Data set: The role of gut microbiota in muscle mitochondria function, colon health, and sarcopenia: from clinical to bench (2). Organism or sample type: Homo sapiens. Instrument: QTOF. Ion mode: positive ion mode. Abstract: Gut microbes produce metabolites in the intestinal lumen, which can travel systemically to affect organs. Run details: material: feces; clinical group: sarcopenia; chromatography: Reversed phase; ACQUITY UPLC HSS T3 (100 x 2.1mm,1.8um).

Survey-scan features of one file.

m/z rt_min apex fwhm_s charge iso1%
107.070 4.33 3.3e3 7 - -
89.060 4.35 3.1e3 8 - -
185.115 4.36 5.4e4 7 1 6
163.133 4.36 7.7e3 8 1 9
261.101 4.37 3.0e3 6 1 11
353.207 4.37 2.0e4 4 1 15
375.189 4.37 2.7e3 6 1 21
337.175 4.39 1.5e3 2 - -
281.005 4.42 5.7e3 3 1 13
262.238 4.42 4.0e3 3 1 14
408.274 4.42 1.9e3 3 - -
341.280 4.42 3.1e3 3 1 16
470.264 4.42 2.4e3 3 1 26
339.191 4.44 7.8e3 3 1 14
699.357 4.45 3.3e4 2 1 24
361.173 4.45 1.9e4 3 1 13
182.082 4.45 1.5e4 3 1 9
164.071 4.45 7.7e3 3 1 9
677.374 4.45 3.3e3 2 1 30
377.145 4.45 2.4e3 3 1 16
136.076 4.45 2.3e3 3 - -
335.196 4.45 1.9e3 5 - -
713.371 4.45 1.8e3 3 1 37
645.348 4.45 1.7e3 2 - -
210.113 4.45 1.6e3 6 - -
237.154 4.49 8.6e4 3 1 9
178.117 4.49 2.4e4 3 1 9
259.135 4.49 1.1e4 3 1 11
177.110 4.49 1.1e4 3 - -
473.299 4.49 7.4e3 2 1 28
363.264 4.49 5.2e3 3 1 18
236.147 4.50 1.9e3 3 - -
611.343 4.52 1.2e4 4 1 26
182.082 4.52 9.3e3 3 - -
699.356 4.53 7.6e3 2 1 29
361.173 4.53 7.6e3 3 - -
164.071 4.53 4.6e3 3 - -
339.191 4.53 2.8e3 3 1 18
317.136 4.58 3.0e3 4 1 17
351.191 4.59 3.3e3 6 1 17
373.173 4.59 1.8e3 6 - -
305.186 4.61 4.9e3 5 1 16
181.024 4.61 2.2e3 3 - -
216.033 4.61 1.6e3 3 - -
323.195 4.61 1.6e3 5 1 20
319.165 4.62 5.1e3 4 1 15
341.147 4.62 1.8e3 3 - -
229.141 4.62 8.8e3 4 1 12
207.159 4.62 5.8e3 4 1 11
170.118 4.64 3.3e3 5 1 14
367.209 4.65 1.8e3 7 - -
388.175 4.66 6.1e3 4 1 23
369.202 4.67 7.0e3 3 1 17
391.184 4.67 2.5e3 3 1 18
200.128 4.67 3.7e3 3 1 12
408.165 4.68 2.5e3 3 1 21
377.280 4.68 1.8e3 3 1 32
183.078 4.69 2.0e3 2 - -
593.333 4.72 2.0e4 6 1 26
595.350 4.73 7.0e5 6 1 35
617.330 4.73 8.6e3 4 1 28
633.298 4.73 1.9e3 4 1 28
336.253 4.76 2.0e3 3 - -
625.359 4.78 3.3e4 4 1 26
321.181 4.81 2.9e4 3 1 12
641.353 4.81 9.8e3 2 1 28
663.335 4.81 7.5e3 2 1 26
343.163 4.81 7.4e3 3 1 17
353.207 4.81 4.7e3 3 1 18
196.097 4.81 2.1e3 3 - -
359.133 4.81 1.7e3 3 - -
422.289 4.83 1.9e3 4 1 25
407.137 4.87 1.5e4 3 1 15
389.204 4.90 6.6e3 3 1 17
755.418 4.90 1.6e3 2 - -
351.191 4.92 3.1e3 3 1 18
333.181 4.93 3.3e3 2 1 20
387.189 4.94 1.6e3 3 1 23
336.253 4.95 5.7e3 6 1 17
625.359 4.96 6.5e4 5 1 27
335.196 4.96 1.7e4 3 1 15
210.113 4.96 1.3e4 3 - -
357.178 4.96 3.6e3 3 1 19
591.317 4.99 6.6e3 6 1 31
340.175 5.00 1.8e3 4 1 19
655.369 5.09 1.5e3 10 1 37
353.207 5.12 9.5e3 3 1 16
307.096 5.15 4.5e4 3 1 6
243.134 5.15 8.1e3 3 1 8
329.077 5.15 2.3e3 3 - -
524.284 5.26 3.0e3 3 1 27
266.102 5.28 1.7e3 3 - -
238.063 5.31 1.5e4 3 1 11
294.089 5.31 9.4e3 3 1 13
409.152 5.31 7.8e3 3 1 16
407.136 5.31 1.8e3 4 - -
321.181 5.32 6.6e3 3 1 16
335.197 5.33 1.4e4 3 1 15
210.113 5.33 1.1e4 3 1 10
389.205 5.33 6.8e3 3 1 17
